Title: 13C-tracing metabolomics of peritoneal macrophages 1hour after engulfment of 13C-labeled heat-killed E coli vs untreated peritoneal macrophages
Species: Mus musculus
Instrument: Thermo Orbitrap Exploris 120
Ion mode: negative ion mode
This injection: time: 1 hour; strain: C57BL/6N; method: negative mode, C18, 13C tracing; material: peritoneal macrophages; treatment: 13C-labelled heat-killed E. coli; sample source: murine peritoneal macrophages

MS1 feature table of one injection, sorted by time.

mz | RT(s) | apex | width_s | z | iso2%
293.124 | 108 | 1.5e5 | 2 | - | -
434.991 | 108 | 1.5e5 | 4 | - | -
353.032 | 108 | 1.4e5 | 3 | - | -
394.172 | 108 | 1.1e5 | 3 | - | -
376.125 | 108 | 9.7e4 | 3 | - | -
195.103 | 108 | 6.9e5 | 3 | - | -
389.145 | 108 | 3.7e5 | 4 | - | -
273.171 | 108 | 3.1e5 | 2 | - | -
377.022 | 108 | 2.3e5 | 5 | - | -
332.180 | 108 | 2.0e5 | 6 | - | -
335.171 | 108 | 1.9e5 | 5 | - | -
447.260 | 108 | 1.4e5 | 5 | - | -
291.109 | 108 | 1.1e5 | 2 | - | -
330.128 | 108 | 1.1e5 | 5 | - | -
302.073 | 108 | 6.2e5 | 6 | - | -
89.024 | 108 | 5.4e5 | 12 | - | -
303.109 | 108 | 5.3e5 | 6 | - | -
249.153 | 108 | 4.4e5 | 2 | - | -
362.970 | 108 | 3.5e5 | 1 | - | -
423.179 | 108 | 3.5e5 | 2 | 1 | -
406.136 | 108 | 2.4e5 | 3 | - | -
433.172 | 108 | 2.1e5 | 4 | - | -
379.117 | 108 | 2.0e5 | 2 | - | -
71.014 | 108 | 2.0e5 | 14 | - | -
311.113 | 108 | 1.9e5 | 8 | - | -
461.076 | 108 | 1.7e5 | 2 | - | -
269.176 | 108 | 1.3e5 | 1 | - | -
464.214 | 108 | 1.2e5 | 2 | - | -
339.003 | 109 | 9.9e5 | 5 | - | -
241.145 | 109 | 9.2e5 | 4 | 1 | -
221.067 | 109 | 9.0e5 | 5 | - | -
286.083 | 109 | 7.2e5 | 5 | 1 | -
300.098 | 109 | 7.1e5 | 6 | 1 | -
228.160 | 109 | 6.6e5 | 2 | - | -
403.161 | 109 | 4.1e5 | 6 | - | -
318.980 | 109 | 3.4e5 | 1 | - | -
508.240 | 109 | 2.7e5 | 2 | - | -
464.178 | 109 | 2.1e5 | 4 | - | -
307.140 | 109 | 1.8e5 | 2 | - | -
375.130 | 109 | 1.8e5 | 5 | - | -
545.261 | 109 | 1.7e5 | 12 | - | -
325.148 | 109 | 1.6e5 | 2 | - | -
450.162 | 109 | 1.5e5 | 4 | - | -
327.109 | 109 | 1.4e5 | 7 | - | -
377.218 | 109 | 1.4e5 | 6 | - | -
153.056 | 109 | 1.4e5 | 10 | - | -
313.148 | 109 | 1.4e5 | 1 | - | -
519.118 | 109 | 1.4e5 | 4 | - | -
320.099 | 109 | 1.3e5 | 3 | - | -
222.067 | 109 | 1.2e5 | 3 | - | -
307.065 | 109 | 1.2e5 | 4 | - | -
463.255 | 109 | 1.0e5 | 4 | - | -
519.245 | 109 | 9.9e4 | 2 | - | -
159.103 | 109 | 9.8e4 | 2 | - | -
402.222 | 109 | 8.7e4 | 1 | - | -
199.134 | 109 | 9.1e5 | 3 | - | -
445.245 | 109 | 7.3e5 | 3 | 1 | -
267.124 | 109 | 6.2e5 | 6 | - | -
146.025 | 109 | 3.1e5 | 3 | - | -
563.180 | 109 | 2.5e5 | 2 | - | -
321.156 | 109 | 2.4e5 | 3 | - | -
73.029 | 109 | 1.9e5 | 15 | - | -
401.145 | 109 | 1.7e5 | 8 | - | -
362.154 | 109 | 1.5e5 | 3 | - | -
435.224 | 109 | 1.5e5 | 6 | - | -
165.092 | 109 | 1.3e5 | 3 | - | -
357.119 | 109 | 1.1e5 | 3 | - | -
444.143 | 109 | 1.1e5 | 3 | - | -
411.179 | 109 | 1.1e5 | 1 | - | -
179.071 | 109 | 1.0e5 | 2 | - | -
478.193 | 109 | 9.0e4 | 3 | - | -
283.119 | 109 | 8.1e5 | 7 | - | -
447.134 | 109 | 3.6e5 | 1 | - | -
135.045 | 109 | 3.3e5 | 4 | - | -
267.073 | 109 | 2.4e5 | 5 | - | -
321.081 | 109 | 2.1e5 | 3 | - | -
421.208 | 109 | 1.8e5 | 8 | - | -
276.054 | 109 | 1.8e5 | 4 | - | -
111.045 | 109 | 1.8e5 | 10 | - | -
438.198 | 109 | 1.6e5 | 2 | - | -
436.182 | 109 | 1.4e5 | 6 | - | -
281.088 | 109 | 1.3e5 | 4 | - | -
127.001 | 110 | 9.3e5 | 15 | - | -
261.098 | 110 | 4.6e5 | 6 | - | -
113.061 | 110 | 4.3e5 | 10 | - | -
461.203 | 110 | 2.5e5 | 9 | - | -
349.187 | 110 | 2.3e5 | 7 | - | -
481.221 | 110 | 1.6e5 | 1 | - | -
409.164 | 110 | 1.2e5 | 5 | - | -
242.074 | 110 | 1.0e5 | 5 | - | -
66.010 | 110 | 9.1e4 | 70 | - | -
357.156 | 110 | 8.9e5 | 8 | 1 | -
256.846 | 110 | 2.2e5 | 6 | - | -
342.164 | 110 | 1.4e5 | 8 | - | -
289.093 | 110 | 1.2e5 | 2 | - | -
189.077 | 110 | 1.1e5 | 1 | - | -
155.071 | 110 | 7.7e5 | 10 | - | -
129.092 | 110 | 6.9e5 | 9 | - | -
275.114 | 110 | 6.1e5 | 7 | - | -
363.202 | 110 | 6.0e5 | 4 | - | -
412.967 | 110 | 5.5e5 | 1 | - | -
361.150 | 110 | 5.3e5 | 10 | - | -
247.155 | 110 | 4.9e5 | 2 | - | -
269.140 | 110 | 4.3e5 | 12 | - | -
368.977 | 110 | 3.5e5 | 1 | - | -
171.066 | 110 | 2.3e5 | 11 | - | -
331.213 | 110 | 2.1e5 | 2 | - | -
137.061 | 110 | 1.7e5 | 8 | - | -
281.123 | 110 | 1.3e5 | 4 | - | -
286.138 | 110 | 1.3e5 | 8 | - | -
633.149 | 110 | 1.2e5 | 1 | - | -
477.271 | 110 | 1.0e5 | 3 | - | -
503.123 | 110 | 1.0e5 | 3 | - | -
295.119 | 110 | 8.4e5 | 3 | 1 | -
433.244 | 110 | 4.5e5 | 3 | - | -
339.145 | 110 | 4.3e5 | 8 | - | -
327.164 | 110 | 3.3e5 | 3 | - | -
503.286 | 110 | 3.2e5 | 2 | 1 | -
407.192 | 110 | 2.2e5 | 5 | - | -
195.066 | 110 | 1.8e5 | 5 | - | -
371.135 | 110 | 1.8e5 | 7 | - | -
293.161 | 110 | 1.7e5 | 1 | - | -
339.164 | 110 | 1.7e5 | 1 | - | -
297.098 | 110 | 1.7e5 | 9 | - | -
187.061 | 110 | 1.7e5 | 9 | - | -
596.220 | 110 | 1.6e5 | 1 | - | -
445.172 | 110 | 1.4e5 | 8 | - | -
434.212 | 110 | 1.2e5 | 3 | - | -
233.176 | 110 | 1.1e5 | 1 | - | -
435.187 | 110 | 9.8e4 | 3 | - | -
395.192 | 110 | 9.6e4 | 2 | - | -
253.108 | 111 | 9.9e5 | 3 | 1 | -
299.113 | 111 | 7.4e5 | 6 | 1 | -
235.098 | 111 | 3.5e5 | 2 | - | -
419.229 | 111 | 3.0e5 | 16 | - | -
182.989 | 111 | 2.6e5 | 5 | - | -
341.124 | 111 | 2.2e5 | 6 | - | -
209.118 | 111 | 2.1e5 | 4 | - | -
201.906 | 111 | 2.1e5 | 6 | - | -
288.153 | 111 | 1.9e5 | 4 | - | -
448.182 | 111 | 1.4e5 | 5 | - | -
267.087 | 111 | 1.4e5 | 3 | - | -
387.166 | 111 | 8.5e5 | 8 | 1 | -
145.051 | 111 | 3.9e5 | 13 | - | -
151.076 | 111 | 2.5e5 | 5 | - | -
189.150 | 111 | 1.9e5 | 2 | - | -
237.113 | 111 | 1.4e5 | 4 | - | -
203.129 | 111 | 1.3e5 | 2 | - | -
233.103 | 111 | 1.1e5 | 3 | - | -
297.135 | 111 | 8.2e5 | 6 | 1 | -
327.145 | 111 | 8.0e5 | 7 | - | -
341.161 | 111 | 6.3e5 | 10 | - | -
375.239 | 111 | 5.7e5 | 2 | 1 | -
165.041 | 111 | 5.1e5 | 2 | - | -
320.190 | 111 | 4.6e5 | 2 | - | -
369.156 | 111 | 4.1e5 | 7 | - | -
225.077 | 111 | 2.7e5 | 5 | - | -
146.966 | 111 | 2.6e5 | 6 | - | -
415.161 | 111 | 2.6e5 | 11 | - | -
503.250 | 111 | 2.4e5 | 14 | - | -
293.143 | 111 | 2.3e5 | 1 | - | -
559.276 | 111 | 2.1e5 | 5 | - | -
355.195 | 111 | 1.5e5 | 3 | - | -
225.062 | 111 | 1.4e5 | 1 | - | -
349.150 | 111 | 1.4e5 | 7 | - | -
68.996 | 111 | 1.1e5 | 10 | - | -
285.134 | 111 | 8.4e5 | 9 | - | -
99.045 | 111 | 8.3e5 | 9 | - | -
431.192 | 111 | 7.9e5 | 5 | 1 | -
295.137 | 111 | 5.4e5 | 2 | - | -
385.150 | 111 | 3.8e5 | 6 | - | -
360.174 | 111 | 3.1e5 | 9 | - | -
459.187 | 111 | 2.4e5 | 10 | - | -
183.066 | 111 | 2.2e5 | 9 | - | -
491.286 | 111 | 1.8e5 | 3 | - | -
372.174 | 111 | 1.5e5 | 8 | - | -
463.219 | 111 | 1.4e5 | 6 | - | -
566.347 | 111 | 1.2e5 | 2 | - | -
346.195 | 111 | 1.1e5 | 2 | - | -
227.129 | 112 | 7.6e5 | 3 | - | -
417.177 | 112 | 7.1e5 | 5 | 1 | -
345.050 | 112 | 3.1e5 | 8 | - | -
489.234 | 112 | 2.8e5 | 10 | - | -
281.103 | 112 | 2.5e5 | 7 | - | -
245.176 | 112 | 2.3e5 | 5 | - | -
580.362 | 112 | 2.3e5 | 3 | - | -
267.160 | 112 | 2.1e5 | 2 | - | -
309.134 | 112 | 1.9e5 | 7 | - | -
223.098 | 112 | 1.7e5 | 9 | - | -
492.209 | 112 | 1.4e5 | 5 | - | -
407.148 | 112 | 1.4e5 | 5 | - | -
460.227 | 112 | 1.3e5 | 4 | - | -
489.198 | 112 | 1.1e5 | 4 | - | -
301.166 | 112 | 8.8e5 | 6 | - | -
371.208 | 112 | 8.7e5 | 3 | 1 | -
311.150 | 112 | 4.4e5 | 9 | - | -
419.192 | 112 | 4.1e5 | 10 | - | -
374.190 | 112 | 2.5e5 | 8 | - | -
341.179 | 112 | 2.4e5 | 2 | - | -
434.167 | 112 | 1.7e5 | 6 | - | -
434.203 | 112 | 1.6e5 | 2 | - | -
328.148 | 112 | 1.5e5 | 5 | - | -
379.197 | 112 | 1.5e5 | 5 | - | -
159.939 | 112 | 1.5e5 | 10 | - | -
390.141 | 112 | 1.3e5 | 2 | - | -
263.132 | 112 | 1.2e5 | 1 | - | -
361.187 | 112 | 8.7e5 | 5 | 1 | -
359.066 | 112 | 4.6e5 | 8 | - | -
534.985 | 112 | 2.1e5 | 1 | - | -
208.109 | 112 | 2.1e5 | 9 | - | -
310.164 | 112 | 2.0e5 | 1 | - | -
112.052 | 112 | 1.9e5 | 23 | - | -
433.281 | 112 | 1.7e5 | 4 | - | -
342.101 | 112 | 1.4e5 | 1 | - | -
487.255 | 112 | 4.3e5 | 11 | 1 | -
355.140 | 112 | 3.4e5 | 8 | - | -
247.191 | 112 | 2.7e5 | 2 | - | -
573.292 | 112 | 2.5e5 | 3 | - | -
325.129 | 112 | 2.5e5 | 9 | - | -
501.234 | 112 | 2.3e5 | 13 | - | -
225.150 | 112 | 1.7e5 | 3 | - | -
171.139 | 112 | 1.6e5 | 18 | - | -
513.234 | 112 | 1.5e5 | 3 | - | -
485.203 | 112 | 1.5e5 | 5 | - | -
284.122 | 112 | 1.2e5 | 6 | - | -
359.135 | 113 | 5.2e5 | 4 | - | -
285.207 | 113 | 4.2e5 | 2 | - | -
256.192 | 113 | 2.3e5 | 1 | - | -
361.223 | 113 | 2.2e5 | 5 | - | -
209.082 | 113 | 1.6e5 | 8 | - | -
419.151 | 113 | 1.5e5 | 4 | - | -
531.245 | 113 | 1.4e5 | 3 | - | -
208.106 | 113 | 1.2e5 | 4 | - | -
273.207 | 113 | 1.0e5 | 2 | - | -
557.260 | 113 | 9.6e4 | 2 | - | -
385.187 | 113 | 6.3e5 | 9 | - | -
445.208 | 113 | 5.2e5 | 8 | 1 | -
160.936 | 113 | 3.3e5 | 16 | - | -
405.177 | 113 | 3.0e5 | 5 | - | -
477.234 | 113 | 1.7e5 | 8 | - | -
363.239 | 113 | 1.4e5 | 2 | - | -
430.180 | 113 | 1.3e5 | 4 | - | -
342.200 | 113 | 1.2e5 | 4 | - | -
357.192 | 113 | 8.8e5 | 9 | - | -
359.207 | 113 | 5.8e5 | 5 | 1 | -
303.181 | 113 | 4.4e5 | 7 | - | -
399.166 | 113 | 3.7e5 | 9 | - | -
475.219 | 113 | 2.9e5 | 7 | - | -
515.250 | 113 | 2.5e5 | 14 | - | -
240.096 | 113 | 1.6e5 | 2 | - | -
369.228 | 113 | 1.4e5 | 4 | - | -
229.108 | 114 | 7.4e5 | 2 | - | -
161.100 | 114 | 7.2e5 | 9 | - | -
222.121 | 114 | 7.1e5 | 9 | - | -
429.250 | 114 | 5.8e5 | 3 | 1 | -
283.104 | 114 | 5.5e5 | 7 | - | -
211.098 | 114 | 4.8e5 | 6 | - | -
266.148 | 114 | 4.5e5 | 2 | - | -
475.255 | 114 | 4.4e5 | 5 | - | -
461.239 | 114 | 4.1e5 | 12 | - | -
585.291 | 114 | 4.0e5 | 1 | - | -
316.779 | 114 | 3.9e5 | 3 | - | -
471.224 | 114 | 3.6e5 | 11 | - | -
263.129 | 114 | 2.9e5 | 2 | - | -
333.135 | 114 | 2.7e5 | 1 | - | -
382.131 | 114 | 2.3e5 | 1 | - | -
491.250 | 114 | 2.2e5 | 4 | - | -
66.287 | 114 | 2.0e5 | 1 | - | -
469.245 | 114 | 1.6e5 | 2 | - | -
125.097 | 114 | 1.2e5 | 3 | - | -
595.314 | 114 | 6.5e5 | 1 | - | -
365.140 | 114 | 6.0e5 | 2 | - | -
563.308 | 114 | 5.1e5 | 1 | - | -
289.166 | 114 | 5.0e5 | 2 | - | -
275.114 | 114 | 5.0e5 | 2 | - | -
217.854 | 114 | 4.9e5 | 4 | - | -
617.295 | 114 | 3.0e5 | 1 | - | -
74.289 | 114 | 3.0e5 | 2 | - | -
253.093 | 114 | 2.9e5 | 8 | - | -
353.161 | 114 | 2.5e5 | 9 | - | -
313.115 | 114 | 2.2e5 | 7 | - | -
214.859 | 114 | 1.9e5 | 5 | - | -
545.297 | 114 | 1.8e5 | 13 | - | -
132.868 | 114 | 1.6e5 | 13 | - | -
200.137 | 114 | 1.5e5 | 2 | - | -
185.155 | 114 | 1.3e5 | 2 | - | -
259.191 | 114 | 9.7e4 | 3 | - | -
239.129 | 114 | 5.3e5 | 4 | - | -
138.020 | 114 | 3.7e5 | 4 | - | -
473.203 | 114 | 2.4e5 | 9 | - | -
437.071 | 114 | 2.3e5 | 1 | - | -
367.176 | 114 | 2.0e5 | 10 | - | -
239.067 | 114 | 1.7e5 | 1 | - | -
261.985 | 114 | 1.3e5 | 2 | - | -
127.076 | 114 | 1.1e5 | 1 | - | -
429.213 | 114 | 7.0e5 | 11 | - | -
459.224 | 114 | 5.9e5 | 12 | - | -
587.308 | 114 | 4.3e5 | 2 | - | -
457.208 | 114 | 3.6e5 | 10 | - | -
321.175 | 114 | 3.3e5 | 1 | - | -
279.124 | 114 | 2.8e5 | 3 | - | -
487.219 | 114 | 2.6e5 | 12 | - | -
337.166 | 114 | 2.0e5 | 6 | - | -
344.180 | 114 | 1.4e5 | 5 | - | -
441.177 | 114 | 1.4e5 | 7 | - | -
540.331 | 115 | 4.6e5 | 2 | - | -
211.134 | 115 | 4.4e5 | 4 | - | -
609.329 | 115 | 4.1e5 | 1 | - | -
427.197 | 115 | 4.1e5 | 8 | - | -
282.207 | 115 | 4.1e5 | 2 | - | -
209.155 | 115 | 4.0e5 | 2 | - | -
281.139 | 115 | 3.7e5 | 5 | - | -
270.208 | 115 | 2.8e5 | 3 | - | -
77.792 | 115 | 2.6e5 | 1 | - | -
288.190 | 115 | 1.4e5 | 1 | - | -
473.239 | 115 | 6.3e5 | 5 | 1 | -
234.820 | 115 | 5.6e5 | 4 | - | -
301.202 | 115 | 4.5e5 | 2 | - | -
806.501 | 115 | 2.4e5 | 2 | - | -
358.195 | 115 | 2.2e5 | 6 | - | -
139.076 | 115 | 2.2e5 | 12 | - | -
543.281 | 115 | 1.7e5 | 4 | - | -
386.190 | 115 | 1.6e5 | 4 | - | -
249.113 | 115 | 1.4e5 | 2 | - | -
283.155 | 115 | 6.3e5 | 7 | - | -
399.203 | 115 | 5.8e5 | 10 | 1 | -
287.223 | 115 | 4.4e5 | 2 | - | -
132.900 | 115 | 3.3e5 | 6 | - | -
473.276 | 115 | 3.1e5 | 6 | - | -
236.817 | 115 | 2.5e5 | 3 | - | -
396.146 | 115 | 2.2e5 | 1 | - | -
430.216 | 115 | 1.8e5 | 9 | - | -
835.532 | 115 | 1.8e5 | 3 | - | -
393.172 | 115 | 9.7e5 | 3 | - | -
645.327 | 115 | 8.8e5 | 1 | 1 | -
287.186 | 115 | 8.4e5 | 3 | - | -
379.156 | 115 | 8.3e5 | 3 | - | -
183.012 | 115 | 8.1e5 | 3 | - | -
371.171 | 115 | 7.8e5 | 11 | 1 | -
77.792 | 115 | 6.7e5 | 1 | - | -
413.182 | 115 | 6.1e5 | 6 | - | -
409.099 | 115 | 4.9e5 | 2 | - | -
369.192 | 115 | 4.1e5 | 6 | - | -
150.002 | 115 | 3.9e5 | 2 | - | -
332.174 | 115 | 3.4e5 | 2 | - | -
719.441 | 115 | 3.4e5 | 2 | - | -
323.150 | 115 | 3.3e5 | 4 | - | -
355.213 | 115 | 3.1e5 | 11 | - | -
369.127 | 115 | 2.0e5 | 1 | - | -
183.009 | 115 | 1.9e5 | 2 | - | -
395.171 | 115 | 1.7e5 | 5 | - | -
439.197 | 115 | 1.6e5 | 2 | - | -
273.207 | 115 | 1.5e5 | 5 | - | -
329.233 | 116 | 5.5e5 | 2 | - | -
403.234 | 116 | 4.2e5 | 13 | - | -
451.086 | 116 | 2.9e5 | 2 | - | -
559.312 | 116 | 2.1e5 | 2 | - | -
302.169 | 116 | 2.0e5 | 9 | - | -
338.188 | 116 | 1.8e5 | 2 | - | -
449.239 | 116 | 1.7e5 | 9 | - | -
455.192 | 116 | 1.5e5 | 2 | - | -
582.378 | 116 | 1.3e5 | 7 | - | -
401.182 | 116 | 9.4e5 | 10 | 1 | -
355.176 | 116 | 5.8e5 | 9 | - | -
269.103 | 116 | 4.7e5 | 11 | - | -
305.216 | 116 | 4.5e5 | 2 | - | -
417.249 | 116 | 3.0e5 | 12 | - | -
527.251 | 116 | 1.7e5 | 6 | - | -
467.230 | 116 | 1.7e5 | 5 | - | -
447.260 | 116 | 1.4e5 | 3 | - | -
329.197 | 116 | 7.7e5 | 6 | - | -
169.087 | 116 | 7.3e5 | 7 | - | -
211.036 | 116 | 4.7e5 | 2 | - | -
81.296 | 116 | 3.1e5 | 1 | - | -
341.179 | 116 | 2.9e5 | 2 | - | -
359.244 | 116 | 2.4e5 | 4 | - | -
179.108 | 116 | 2.2e5 | 2 | - | -
527.286 | 116 | 1.7e5 | 1 | - | -
391.234 | 116 | 1.4e5 | 4 | - | -
791.334 | 117 | 7.8e5 | 2 | 1 | -
337.184 | 117 | 6.8e5 | 2 | - | -
197.118 | 117 | 6.4e5 | 2 | - | -
201.150 | 117 | 6.0e5 | 2 | - | -
345.228 | 117 | 4.9e5 | 3 | - | -
413.218 | 117 | 4.7e5 | 13 | - | -
339.182 | 117 | 4.6e5 | 5 | - | -
447.224 | 117 | 3.5e5 | 12 | - | -
517.266 | 117 | 3.2e5 | 5 | - | -
177.092 | 117 | 3.2e5 | 3 | - | -
465.102 | 117 | 2.1e5 | 2 | - | -
469.208 | 117 | 1.7e5 | 8 | - | -
153.092 | 117 | 1.7e5 | 1 | - | -
475.291 | 117 | 1.5e5 | 2 | - | -
477.234 | 117 | 1.2e5 | 4 | - | -
421.227 | 117 | 8.1e5 | 2 | - | -
673.358 | 117 | 5.4e5 | 1 | - | -
81.296 | 117 | 5.3e5 | 1 | - | -
323.190 | 117 | 5.1e5 | 2 | - | -
443.229 | 117 | 4.8e5 | 13 | 1 | -
733.457 | 117 | 3.7e5 | 1 | 1 | -
